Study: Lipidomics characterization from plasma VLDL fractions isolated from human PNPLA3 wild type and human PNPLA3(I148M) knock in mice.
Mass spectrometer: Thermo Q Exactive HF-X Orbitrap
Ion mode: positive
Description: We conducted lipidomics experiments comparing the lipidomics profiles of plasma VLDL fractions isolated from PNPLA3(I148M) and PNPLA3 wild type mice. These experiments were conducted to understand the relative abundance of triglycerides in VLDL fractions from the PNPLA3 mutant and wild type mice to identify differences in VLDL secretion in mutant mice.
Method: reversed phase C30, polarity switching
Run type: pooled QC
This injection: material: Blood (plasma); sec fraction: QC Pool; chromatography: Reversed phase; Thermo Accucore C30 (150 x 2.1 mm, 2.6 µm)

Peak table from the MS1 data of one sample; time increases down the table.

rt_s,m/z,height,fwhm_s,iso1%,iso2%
1362,350.2665,3.7e5,17,-,-
1363,801.8180,8.5e5,145,-,-
1363,265.0906,6.0e5,80,-,-
1363,1290.9600,4.0e5,20,-,-
1364,920.8643,8.1e5,10,68,-
1364,829.8484,8.1e5,158,-,-
1364,1057.0466,6.1e5,85,-,-
1364,1035.0784,4.7e5,13,-,-
1364,969.8862,3.8e5,6,-,-
1365,395.3499,1.1e6,217,-,-
1365,1013.9919,7.6e5,137,-,-
1365,282.1171,5.6e5,3,-,-
1365,914.9439,5.4e5,178,-,-
1365,339.0515,5.0e5,56,-,-
1365,531.5249,4.8e5,13,-,-
1365,657.6660,4.2e5,14,-,-
1366,523.4910,7.2e5,7,-,-
1366,494.4777,6.8e5,25,-,-
1366,596.5797,5.4e5,16,-,-
1366,281.1220,5.1e5,84,-,-
1366,607.5843,5.0e5,10,-,-
1366,354.3365,4.8e5,65,-,-
1366,699.7128,4.8e5,27,-,-
1366,686.6548,4.6e5,19,-,-
1366,1023.0415,4.4e5,11,-,-
1366,635.6157,4.3e5,14,-,-
1366,556.4422,4.2e5,8,-,-
1366,255.1814,4.0e5,9,-,-
1366,226.1743,3.5e5,4,-,-
1366,231.1451,3.4e5,23,-,-
1366,527.4346,3.3e5,6,-,-
1366,540.4473,3.2e5,18,-,-
1366,1012.0154,1.1e6,196,-,-
1366,638.6269,1.1e6,17,48,-
1366,313.2885,1.0e6,4,-,-
1366,386.3778,1.0e6,6,-,-
1366,239.1274,9.7e5,11,-,-
1366,205.1949,9.6e5,3,-,-
1366,1309.2546,9.5e5,5,61,-
1366,746.7150,9.1e5,5,55,-
1366,437.3608,8.8e5,9,-,-
1366,746.7587,8.6e5,97,-,-
1366,694.6895,8.2e5,23,59,-
1366,690.6969,7.9e5,10,-,-
1366,245.2262,7.7e5,5,-,-
1366,224.8356,7.6e5,11,-,-
1366,214.0896,7.6e5,225,-,-
1366,841.8846,7.5e5,122,-,-
1366,750.7523,6.7e5,14,-,-
1366,333.3230,6.7e5,4,-,-
1366,235.2419,6.5e5,3,-,-
1366,420.3318,6.5e5,7,-,-
1366,554.5330,6.5e5,12,-,-
1366,495.4594,6.3e5,6,-,-
1366,549.4814,6.3e5,51,-,-
1366,503.4938,6.3e5,26,-,-
1366,333.5852,6.1e5,3,-,-
1366,925.9759,6.0e5,105,-,-
1366,1210.2156,5.7e5,39,-,-
1366,789.7869,5.4e5,65,-,-
1366,579.5528,5.4e5,7,-,-
1366,319.1725,5.2e5,93,-,-
1366,278.2686,5.1e5,7,-,-
1366,540.5173,4.9e5,5,-,-
1366,350.2982,4.8e5,63,-,-
1366,870.9192,4.8e5,131,-,-
1366,265.1657,4.3e5,5,-,-
1366,652.6424,4.0e5,34,-,-
1366,309.2278,3.3e5,11,-,-
1366,465.4485,3.1e5,7,-,-
1367,226.1801,1.1e6,32,-,-
1367,773.7867,1.1e6,121,61,-
1367,1020.9559,1.1e6,4,-,-
1367,723.5120,1.1e6,9,43,-
1367,1019.9520,9.9e5,5,-,-
1367,244.1907,9.9e5,20,-,-
1367,658.6502,9.1e5,4,-,-
1367,221.2263,7.3e5,3,-,-
1367,719.6504,6.1e5,11,-,-
1367,526.5016,5.7e5,14,-,-
1367,297.1218,5.6e5,218,-,-
1367,845.8500,5.5e5,44,-,-
1367,578.5723,4.7e5,9,-,-
1367,624.6106,4.6e5,10,-,-
1367,290.2338,4.6e5,32,-,-
1367,455.3774,4.3e5,14,-,-
1367,1152.1705,4.1e5,26,-,-
1367,873.8822,4.0e5,13,-,-
1367,567.4923,3.8e5,5,-,-
1367,551.5214,3.8e5,11,-,-
1367,283.2128,3.4e5,5,-,-
1367,313.9959,3.2e5,7,-,-
1368,493.4733,1.1e6,225,-,-
1368,1331.2324,1.1e6,5,86,-
1368,673.5898,7.1e5,5,-,-
1368,1041.0511,6.9e5,130,-,-
1368,1084.0740,6.8e5,163,-,-
1368,713.6560,6.5e5,87,-,-
1368,536.5047,6.2e5,12,-,-
1368,643.6502,5.8e5,71,-,-
1368,227.2117,5.7e5,56,-,-
1368,419.3155,5.2e5,8,-,-
1368,211.1804,3.9e5,13,-,-
1368,231.1350,3.6e5,22,-,-
1369,1976.8846,7.5e5,3,133,-
1369,329.0049,6.7e5,137,-,-
1369,815.8148,5.1e5,47,-,-
1369,227.1753,4.9e5,93,-,-
1369,319.2839,4.2e5,19,-,-
1370,1126.1203,1.1e6,188,-,-
1370,960.8953,9.6e5,7,88,-
1370,869.9155,6.5e5,193,-,-
1370,336.3258,5.9e5,61,-,-
1370,244.1655,4.2e5,56,-,-
1370,219.0861,4.2e5,18,-,-
1370,272.9696,4.0e5,5,-,-
1371,565.5589,1.1e6,5,-,-
1371,377.3259,9.1e5,242,-,-
1371,1100.0930,6.5e5,55,-,-
1371,512.3010,5.2e5,166,-,-
1371,946.8806,4.1e5,5,-,-
1372,1183.1866,5.8e5,51,-,-
1372,359.1673,4.4e5,158,-,-
1373,1127.1238,9.0e5,185,-,-
1373,1066.1292,4.2e5,7,-,-
1374,510.4049,4.3e5,32,-,-
1374,317.1569,3.2e5,11,-,-
1374,1141.1393,2.8e5,3,-,-
1374,257.1244,4.7e5,156,-,-
1374,213.0981,3.3e5,10,-,-
1374,911.9242,2.3e5,5,-,-
1375,1069.0822,6.0e5,134,-,-
1375,1290.9628,4.9e5,21,-,-
1375,806.8152,4.1e5,10,-,-
1375,723.7235,3.7e5,11,-,-
1375,726.6113,2.7e5,4,-,-
1376,1113.1089,4.6e5,18,-,-
1376,1054.0944,3.5e5,11,-,-
1376,283.2246,2.8e5,7,-,-
1377,880.9434,1.1e6,199,-,-
1377,939.9545,3.3e5,22,-,-
1378,383.3670,6.0e5,7,-,-
1378,676.6612,4.1e5,19,-,-
1378,759.2230,3.4e5,9,-,-
1378,285.1669,2.8e5,6,-,-
1379,207.1603,2.5e5,8,-,-
1380,1063.1102,3.8e5,33,-,-
1380,922.9520,3.6e5,13,-,-
1380,1061.0960,3.3e5,6,-,-
1381,1128.1237,5.1e5,77,-,-
1381,333.1880,4.2e5,151,-,-
1381,282.1173,4.1e5,69,-,-
1381,748.5257,4.0e5,50,-,-
1381,658.5109,3.2e5,8,-,-
1381,239.0801,3.2e5,24,-,-
1381,1092.1420,2.7e5,9,-,-
1381,680.6392,2.6e5,5,-,-
1382,860.7648,3.5e5,54,-,-
1382,351.3299,3.2e5,9,-,-
1382,829.7994,3.2e5,22,-,-
1382,607.5847,2.6e5,6,-,-
1382,675.6587,6.9e5,60,-,-
1382,1291.9682,3.9e5,22,-,-
1382,944.9030,3.6e5,3,-,-
1382,203.1389,3.1e5,5,-,-
1382,685.4359,2.7e5,11,-,-
1382,551.5218,2.6e5,12,-,-
1383,1023.0421,5.3e5,87,-,-
1383,966.8871,5.2e5,6,-,-
1383,1051.1364,2.7e5,19,-,-
1384,1051.0711,4.2e5,18,98,-
1385,982.0374,6.5e5,187,-,-
1385,435.4564,3.0e5,23,-,-
1385,898.9493,3.0e5,12,-,-
1385,340.3322,2.8e5,8,-,-
1386,968.8837,9.7e5,93,-,-
1386,339.1387,7.0e5,179,-,-
1386,960.8959,4.9e5,9,-,-
1386,1140.1365,4.5e5,65,-,-
1386,229.1992,3.8e5,38,-,-
1386,204.1173,3.2e5,15,-,-
1386,559.5563,2.8e5,15,-,-
1386,762.7599,2.7e5,8,-,-
1386,926.9789,2.6e5,11,-,-
1387,729.6577,9.2e5,198,-,-
1387,677.6624,8.2e5,103,-,-
1387,1077.1636,7.0e5,40,-,-
1387,999.9799,5.1e5,77,-,-
1387,967.0429,5.0e5,116,-,-
1387,938.9488,3.1e5,14,-,-
1387,269.1722,2.9e5,11,-,-
1387,235.1553,2.6e5,6,-,-
1387,246.1011,2.3e5,6,-,-
1388,1093.1548,3.9e5,31,-,-
1388,1072.9429,3.9e5,18,-,-
1388,922.9516,3.3e5,8,-,-
1388,740.7019,2.8e5,10,-,-
1389,1013.0197,7.4e5,141,-,-
1389,995.0107,4.3e5,141,-,-
1389,233.0785,3.9e5,20,-,-
